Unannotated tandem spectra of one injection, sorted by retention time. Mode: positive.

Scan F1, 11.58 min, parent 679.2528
Ion m/z	rel_int
105.0341	9
163.0297	5
165.0803	4
233.0791	3
270.8187	6
275.1075	5
284.8275	6
296.8673	3
337.1094	46
338.1068	10
343.1490	5
365.1370	100
366.1415	28
367.1434	4
395.8458	4
429.2079	4
442.2602	3
446.8484	3
492.7243	4
499.7554	4
517.7128	5
518.4432	3
530.9312	4
533.9417	6
544.7026	5
551.5174	4
606.8023	3
612.2001	4
623.5502	4
638.6489	4
652.9186	3

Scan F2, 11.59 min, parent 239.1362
Ion m/z	rel_int
87.0497	8
105.0310	18
117.0876	6
118.9193	6
152.9968	4
160.9375	5
163.0782	100
164.1539	5
168.9926	5
170.9244	10
178.9478	16
180.9116	14
187.9156	5
188.9231	8
193.9258	6
197.8992	5
197.9208	4
204.9406	5
205.1835	4
205.9264	4
206.9306	4
211.9398	28
213.9193	5
214.9228	9
215.9294	5
216.9169	6
221.1156	7
221.2247	6
233.9164	11

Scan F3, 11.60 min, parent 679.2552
Ion m/z	rel_int
95.0516	6
105.0279	5
209.1133	3
243.0950	6
330.9587	4
334.1322	4
335.3594	3
337.0526	3
337.1044	46
338.1069	10
338.8780	4
339.8892	3
340.0437	3
360.3080	6
365.1335	100
366.1399	51
367.8918	5
391.0891	6
424.8000	4
436.9563	4
448.8312	4
474.7134	4
487.1860	4
491.8378	7
505.9610	4
522.9842	6
533.8433	5
552.7537	5
563.7017	8
572.8961	3
583.7463	3
584.7451	3
584.8724	5
597.8970	4
631.9243	6
637.3147	6

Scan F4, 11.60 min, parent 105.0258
Ion m/z	rel_int
77.0384	100
91.9556	26

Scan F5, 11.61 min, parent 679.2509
Ion m/z	rel_int
95.8712	4
120.9630	5
149.0688	5
337.1063	38
338.1035	8
345.0190	4
345.9907	4
362.0743	4
365.0474	5
365.1364	100
366.1385	19
367.8844	4
368.1488	4
368.7215	4
403.7121	4
409.0520	6
420.7735	4
421.8859	5
430.8481	5
445.8571	3
494.7376	6
570.7182	3
589.9089	6
617.2010	7
628.3106	3
630.7877	4
636.6511	5
639.4290	4
649.5771	4
658.8564	4
658.9496	4
666.9089	4

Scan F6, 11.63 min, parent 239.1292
Ion m/z	rel_int
105.0328	44
117.0005	5
117.0922	12
117.9633	10
148.9849	6
150.9843	6
153.9255	6
157.9241	6
160.9394	6
163.0747	100
164.0774	9
169.9908	5
171.9176	11
177.0912	5
177.1294	8
178.9496	12
181.1186	6
188.9246	15
197.0139	4
203.9384	7
205.0246	7
206.9352	10
211.9394	14
212.9297	6
212.9704	4
215.0217	13
224.0310	7
227.0167	9
229.9465	6
233.9223	4

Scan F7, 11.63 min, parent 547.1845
Ion m/z	rel_int
105.0285	10
177.8801	6
233.0746	20
254.8282	7
256.9402	5
262.8824	5
274.8905	5
324.8538	5
337.0604	9
337.1024	100
338.1099	16
339.1218	6
340.1117	10
351.7937	5
371.0744	5
373.0360	5
386.7750	5
388.8385	4
401.7703	5
404.8215	5
414.0821	5
421.8476	5
443.7690	6
453.0563	5
460.3452	5
476.7796	6
478.7931	13
482.7599	5
494.2855	9
497.7462	5
500.5063	8
509.4928	5
518.7256	5
526.9974	17
535.3522	6
543.1164	5

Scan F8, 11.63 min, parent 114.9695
Ion m/z	rel_int
90.9470	100
100.9448	18
108.9581	50

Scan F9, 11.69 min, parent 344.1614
Ion m/z	rel_int
105.0325	24
106.0358	4
149.0556	3
163.0754	100
164.0796	12

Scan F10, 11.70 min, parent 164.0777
Ion m/z	rel_int
91.0513	9
105.0326	100
119.9513	12
121.9688	7
124.0888	9
139.9643	7
153.9590	7
164.0794	39

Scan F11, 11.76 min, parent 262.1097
Ion m/z	rel_int
127.0728	48
136.9286	29
149.0982	28
161.1388	49
203.9182	33
211.9414	29
213.9769	42
218.9512	45
243.0289	25
255.9019	28
256.8512	26
262.1080	100

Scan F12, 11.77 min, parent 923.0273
Ion m/z	rel_int
167.9392	3
175.9881	5
185.9453	3
229.9153	3
245.9452	3
246.9145	3
247.9305	18
250.9108	8
256.9675	5
259.9312	4
291.9310	4
299.9254	3
319.9333	3
321.9279	12
322.9302	3
328.9692	3
337.9499	3
339.9441	4
341.9433	10
342.9209	4
431.9485	6
433.9472	3
453.9454	4
545.9493	6
565.9613	15
566.9475	3
657.9655	5
658.0230	3
677.9818	33
678.9886	5
769.9823	5
789.9907	54
790.9999	6
923.0141	100

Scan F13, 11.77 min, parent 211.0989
Ion m/z	rel_int
105.0335	44
106.0366	6
107.0688	4
148.9302	3
149.0598	100
150.0585	13
165.1138	3
171.0297	3
188.9225	5
201.1509	4
204.9689	5

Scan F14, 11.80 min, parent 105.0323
Ion m/z	rel_int
77.0380	18
81.0349	12
95.0496	11
105.0340	100

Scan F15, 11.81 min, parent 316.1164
Ion m/z	rel_int
105.0334	11
149.0596	100
150.0634	14

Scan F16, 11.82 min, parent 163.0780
Ion m/z	rel_int
105.0348	45
113.9664	5
118.9641	4
139.0505	6
145.0853	4
151.0385	7
163.0742	100

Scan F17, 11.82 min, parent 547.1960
Ion m/z	rel_int
92.0306	4
149.0518	3
222.9488	4
225.8650	4
233.0762	21
234.0735	3
306.8457	4
336.8761	3
337.0436	3
337.1034	100
338.1104	24
339.1085	9
392.8088	3
412.7711	5
417.3044	5
420.7858	3
445.7810	4
526.9869	6
539.3871	5

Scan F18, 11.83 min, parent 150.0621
Ion m/z	rel_int
84.0828	5
89.0580	6
105.0075	8
105.0341	80
106.0366	19
108.9867	7
131.9565	4
132.0035	7
138.0001	6
143.9828	6
150.0638	100

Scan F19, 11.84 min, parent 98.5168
Ion m/z	rel_int
80.9734	16
86.0070	30
87.0041	100
96.0078	69

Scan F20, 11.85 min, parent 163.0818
Ion m/z	rel_int
105.0333	100
138.9642	13
142.0372	22
151.0159	14
152.0072	15

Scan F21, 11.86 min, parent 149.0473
Ion m/z	rel_int
90.9003	5
103.0548	8
105.0342	100
105.1111	5
106.0359	8
131.0904	6

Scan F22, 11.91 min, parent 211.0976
Ion m/z	rel_int
97.1040	3
105.0321	30
106.0374	7
107.0807	3
125.0919	3
149.0595	100
150.0613	10
153.0926	3
179.0749	5
193.1245	3

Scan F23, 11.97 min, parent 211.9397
Ion m/z	rel_int
105.0332	38
115.9794	3
149.0589	100
150.0635	14
170.9170	3

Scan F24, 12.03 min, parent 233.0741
Ion m/z	rel_int
105.0328	100
146.9866	18
150.9701	13
164.9813	15
170.9132	14
176.9985	10
177.9133	23
188.9196	15
197.0067	12
197.9515	17
200.9999	12
201.9272	14
210.9550	11
211.9375	24
215.0217	11
216.0280	13
220.9648	20
221.9638	18

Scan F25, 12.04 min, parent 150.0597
Ion m/z	rel_int
77.0367	8
105.0340	100
106.0341	20
109.0294	8
118.9159	8
127.0445	12
128.0184	16
132.0014	9
133.0728	8
150.0622	78

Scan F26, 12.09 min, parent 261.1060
Ion m/z	rel_int
86.0684	7
107.0842	5
141.9535	5
160.9392	5
183.1398	5
186.9968	11
209.0426	9
209.1518	4
220.0049	6
225.1492	9
235.9918	5
237.9333	9
239.0769	5
243.0715	5
245.2308	6
250.8780	8
256.9430	8
261.1096	100

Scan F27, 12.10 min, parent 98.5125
Ion m/z	rel_int
77.9961	11
87.0024	38
87.1035	8
91.9484	6
95.9822	12
96.0093	100

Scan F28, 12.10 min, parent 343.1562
Ion m/z	rel_int
105.0326	28
163.0752	100
164.0777	21
256.9387	3
288.8462	4

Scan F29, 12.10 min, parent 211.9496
Ion m/z	rel_int
79.0465	3
105.0333	44
149.0590	100
150.0630	11
166.0054	3
177.9823	4

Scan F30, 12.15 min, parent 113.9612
Ion m/z	rel_int
90.9481	100
91.9380	9
99.0063	10
100.9434	33
108.0113	9
108.9585	4
113.9635	93

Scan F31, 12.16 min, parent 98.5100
Ion m/z	rel_int
86.0054	8
87.0033	86
87.0858	8
96.0092	100
97.0084	7

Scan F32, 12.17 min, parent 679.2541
Ion m/z	rel_int
105.0320	3
150.9823	4
184.1133	3
202.9841	3
204.9807	3
242.0871	6
321.3624	4
328.9676	4
336.9807	4
337.1034	61
338.0462	5
338.1024	14
339.1108	11
365.1361	100
366.0948	4
366.1351	35
367.1439	8
368.1509	4
387.8051	4
453.8544	4
466.8090	3
467.0291	3
564.2828	6
578.9891	4
579.1760	5
589.4072	4
603.6656	4
616.8078	6
621.8502	3
637.5067	4
652.0712	4
653.6681	6
676.2293	3

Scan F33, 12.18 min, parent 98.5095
Ion m/z	rel_int
80.9722	7
87.0030	100
90.9478	8
96.0090	91
97.0075	32

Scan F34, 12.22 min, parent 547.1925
Ion m/z	rel_int
133.9708	3
141.0202	5
155.0137	3
192.9787	3
205.1014	4
224.9808	3
229.9810	3
233.0797	17
238.9993	3
249.0276	3
263.0233	3
292.7724	4
314.3025	3
336.9994	4
337.1041	100
338.1077	32
362.9559	3
395.0214	6
415.4608	5
417.9788	4
432.9445	4
454.7582	3
516.7144	4
519.1212	3
526.9902	4

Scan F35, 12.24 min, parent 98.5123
Ion m/z	rel_int
87.0033	100
88.0063	16
95.9512	12
96.0097	98

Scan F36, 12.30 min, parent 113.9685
Ion m/z	rel_int
90.9475	100
95.1226	8
100.9436	21
108.9574	38

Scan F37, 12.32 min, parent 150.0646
Ion m/z	rel_int
80.9446	4
95.0522	5
99.0028	4
103.0659	5
105.0324	100
106.0362	28
109.1012	5
122.0182	5
141.9627	3
150.0624	49

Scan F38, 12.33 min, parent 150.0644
Ion m/z	rel_int
105.0331	100
126.9760	7
127.0022	4
127.0504	6
128.0189	16
131.9350	6
140.9468	8
144.9834	4
150.0626	34

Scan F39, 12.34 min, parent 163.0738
Ion m/z	rel_int
88.9506	3
97.9687	3
105.0331	76
106.0354	3
113.9565	3
120.9726	3
121.0373	5
140.0047	4
140.0397	5
141.0067	2
141.9555	3
142.9679	3
143.9441	3
163.0743	100

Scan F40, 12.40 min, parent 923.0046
Ion m/z	rel_int
175.9940	3
185.9479	4
211.9458	3
229.9222	5
243.9399	4
245.9364	6
247.9325	13
248.9169	6
250.9106	6
299.9232	5
319.9391	5
320.9161	4
321.9264	17
339.9427	5
342.9185	4
350.9644	4
411.9446	3
433.9362	3
433.9536	4
453.9407	4
543.9551	5
545.9583	8
563.9701	4
565.9608	20
657.9796	3
675.9832	5
677.9720	43
678.9661	6
769.9819	3
789.9879	59
790.9797	9
807.9974	3
921.3094	3
923.0147	100

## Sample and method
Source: Homo sapiens
Instrument: maXis
Material: feces
Title: Danone fermentation study
Tags: fecal, fermentation, fermented foods
Accession: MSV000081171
